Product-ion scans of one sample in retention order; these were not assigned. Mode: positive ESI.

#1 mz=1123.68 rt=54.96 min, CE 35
M/Z:
863.48; 994.59; 1037.65; 1065.62; 1066.72; 1095.68; 1105.67
rel. int.:
3; 7; 4; 100; 3; 4; 26

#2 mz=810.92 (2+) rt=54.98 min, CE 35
M/Z:
666.09; 679.85; 680.54; 722.63; 736.38; 737.02; 788.08; 793.68; 1164.57; 1165.58
rel. int.:
22; 49; 35; 18; 100; 67; 22; 13; 27; 13

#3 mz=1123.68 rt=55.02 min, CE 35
M/Z:
863.46; 994.61; 1037.63; 1065.62; 1066.71; 1095.63; 1105.68
rel. int.:
3; 8; 4; 100; 4; 3; 26

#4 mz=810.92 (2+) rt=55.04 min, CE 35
M/Z:
666.04; 679.84; 680.48; 722.58; 736.55; 737.40; 788.11; 1065.48; 1164.52; 1165.56
rel. int.:
14; 29; 27; 14; 100; 12; 18; 8; 17; 10

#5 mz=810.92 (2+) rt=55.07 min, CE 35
M/Z:
666.12; 680.10; 722.65; 736.59; 737.47; 787.94; 788.63; 1164.54; 1165.55; 1221.58
rel. int.:
15; 57; 14; 100; 10; 13; 8; 18; 9; 8

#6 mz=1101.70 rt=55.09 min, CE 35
M/Z:
339.12; 485.42; 486.34; 504.33; 607.27; 647.39; 665.37; 892.49; 1043.44; 1083.62
rel. int.:
5; 15; 4; 6; 11; 29; 100; 6; 19; 27

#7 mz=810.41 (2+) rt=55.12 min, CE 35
M/Z:
666.07; 680.04; 722.44; 736.37; 737.01; 787.91; 788.66; 793.13; 1164.54; 1165.62
rel. int.:
22; 90; 18; 100; 77; 25; 15; 15; 29; 15

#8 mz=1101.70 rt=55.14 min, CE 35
M/Z:
339.27; 485.24; 486.26; 607.30; 647.38; 665.25; 891.46; 892.37; 1043.44; 1083.68
rel. int.:
8; 15; 6; 10; 26; 100; 7; 11; 19; 29

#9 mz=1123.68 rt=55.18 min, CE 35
M/Z:
863.46; 994.62; 1037.63; 1065.61; 1066.62; 1095.79; 1105.66
rel. int.:
2; 7; 4; 100; 3; 3; 25

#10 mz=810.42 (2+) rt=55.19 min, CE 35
M/Z:
665.81; 666.48; 680.07; 722.64; 736.59; 737.46; 788.14; 793.18; 1164.54; 1165.52
rel. int.:
9; 8; 55; 16; 100; 8; 19; 8; 18; 11

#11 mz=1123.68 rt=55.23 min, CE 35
M/Z:
863.47; 994.55; 1037.60; 1065.64; 1066.62; 1095.66; 1105.66
rel. int.:
2; 8; 4; 100; 4; 4; 23

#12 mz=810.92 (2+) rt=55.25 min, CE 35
M/Z:
666.12; 679.87; 680.52; 722.64; 736.59; 737.45; 788.17; 1065.50; 1164.53; 1165.59
rel. int.:
12; 33; 23; 16; 100; 9; 18; 9; 19; 11

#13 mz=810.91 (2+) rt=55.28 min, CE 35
M/Z:
665.85; 666.65; 680.07; 722.68; 736.62; 737.45; 788.13; 1164.57; 1165.57; 1221.54
rel. int.:
10; 8; 54; 13; 100; 8; 18; 16; 9; 9

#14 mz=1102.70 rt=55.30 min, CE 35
M/Z:
485.35; 486.21; 608.37; 647.31; 648.38; 665.32; 666.29; 1044.12; 1044.73; 1084.57
rel. int.:
14; 19; 10; 24; 28; 80; 100; 12; 10; 52

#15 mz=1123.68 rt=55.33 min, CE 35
M/Z:
863.43; 994.54; 1037.64; 1065.64; 1066.59; 1095.61; 1105.69
rel. int.:
2; 8; 4; 100; 4; 4; 24

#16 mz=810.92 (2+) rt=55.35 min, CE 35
M/Z:
666.54; 679.84; 680.55; 722.65; 736.59; 737.47; 788.17; 793.63; 1164.52; 1165.56
rel. int.:
7; 33; 27; 13; 100; 8; 18; 9; 17; 10

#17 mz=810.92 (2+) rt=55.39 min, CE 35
M/Z:
665.82; 666.56; 680.05; 722.63; 736.58; 737.43; 788.06; 1164.53; 1165.58; 1221.50
rel. int.:
8; 8; 51; 15; 100; 10; 19; 17; 9; 8

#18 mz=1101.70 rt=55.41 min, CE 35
M/Z:
485.27; 486.36; 504.05; 607.28; 647.43; 665.38; 891.30; 892.28; 1043.40; 1083.58
rel. int.:
19; 7; 6; 6; 17; 100; 7; 7; 12; 28

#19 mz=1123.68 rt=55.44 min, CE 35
M/Z:
863.70; 994.60; 1037.63; 1065.65; 1066.73; 1095.61; 1105.65
rel. int.:
2; 8; 4; 100; 4; 3; 25

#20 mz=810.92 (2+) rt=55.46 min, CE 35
M/Z:
666.09; 680.10; 722.64; 736.36; 737.01; 787.87; 788.54; 1164.55; 1165.56; 1221.59
rel. int.:
23; 95; 24; 100; 73; 18; 16; 26; 15; 14

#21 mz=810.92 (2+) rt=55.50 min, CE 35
M/Z:
666.08; 679.87; 680.50; 722.40; 723.04; 736.63; 788.10; 793.23; 1164.54; 1165.57
rel. int.:
13; 31; 19; 8; 7; 100; 18; 7; 16; 9

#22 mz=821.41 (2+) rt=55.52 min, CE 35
M/Z:
668.35; 682.49; 738.84; 799.29; 804.20; 812.64; 1133.50; 1169.48; 1226.58; 1246.59
rel. int.:
61; 100; 39; 50; 51; 87; 32; 50; 54; 43

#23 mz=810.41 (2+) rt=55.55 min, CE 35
M/Z:
666.06; 679.84; 680.46; 722.64; 736.59; 737.47; 788.12; 793.26; 1164.54; 1165.57
rel. int.:
14; 28; 28; 12; 100; 8; 15; 8; 18; 9

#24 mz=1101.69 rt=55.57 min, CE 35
M/Z:
485.31; 486.26; 504.26; 607.42; 647.32; 665.39; 891.25; 970.32; 1043.41; 1083.55
rel. int.:
10; 5; 7; 9; 20; 100; 5; 5; 16; 28

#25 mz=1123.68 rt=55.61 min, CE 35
M/Z:
863.48; 994.59; 1037.62; 1065.62; 1066.71; 1095.61; 1105.66
rel. int.:
2; 7; 4; 100; 4; 4; 24

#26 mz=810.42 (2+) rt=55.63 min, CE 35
M/Z:
666.04; 680.05; 722.40; 723.01; 736.59; 737.44; 788.14; 1065.48; 1164.52; 1165.55
rel. int.:
16; 50; 9; 8; 100; 9; 21; 8; 16; 10

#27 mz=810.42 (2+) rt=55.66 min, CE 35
M/Z:
666.10; 680.10; 722.37; 736.58; 737.48; 787.88; 788.62; 793.21; 1164.53; 1165.55
rel. int.:
15; 58; 10; 100; 9; 10; 8; 8; 16; 9

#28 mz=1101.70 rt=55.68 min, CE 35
M/Z:
339.28; 485.27; 607.35; 647.33; 665.31; 891.39; 892.44; 970.56; 1043.48; 1083.68
rel. int.:
7; 10; 11; 27; 100; 8; 9; 7; 14; 30

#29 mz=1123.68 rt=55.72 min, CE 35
M/Z:
863.49; 994.60; 1037.62; 1065.64; 1066.71; 1095.65; 1105.63
rel. int.:
3; 7; 4; 100; 4; 3; 25

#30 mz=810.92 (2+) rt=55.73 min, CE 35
M/Z:
666.09; 680.06; 722.63; 736.61; 737.45; 787.88; 788.53; 1164.54; 1165.58; 1221.56
rel. int.:
15; 56; 13; 100; 10; 13; 11; 17; 9; 8

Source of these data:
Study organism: Eucommia ulmoides
MS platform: LTQ-FT (Thermo Fisher Scientific)
Run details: tissue: leaf; organism: Eucommia ulmoides; isolate: KDRI2022_SE33_EU0001
Project: Eucommia ulmoides leaf metabolite analysis
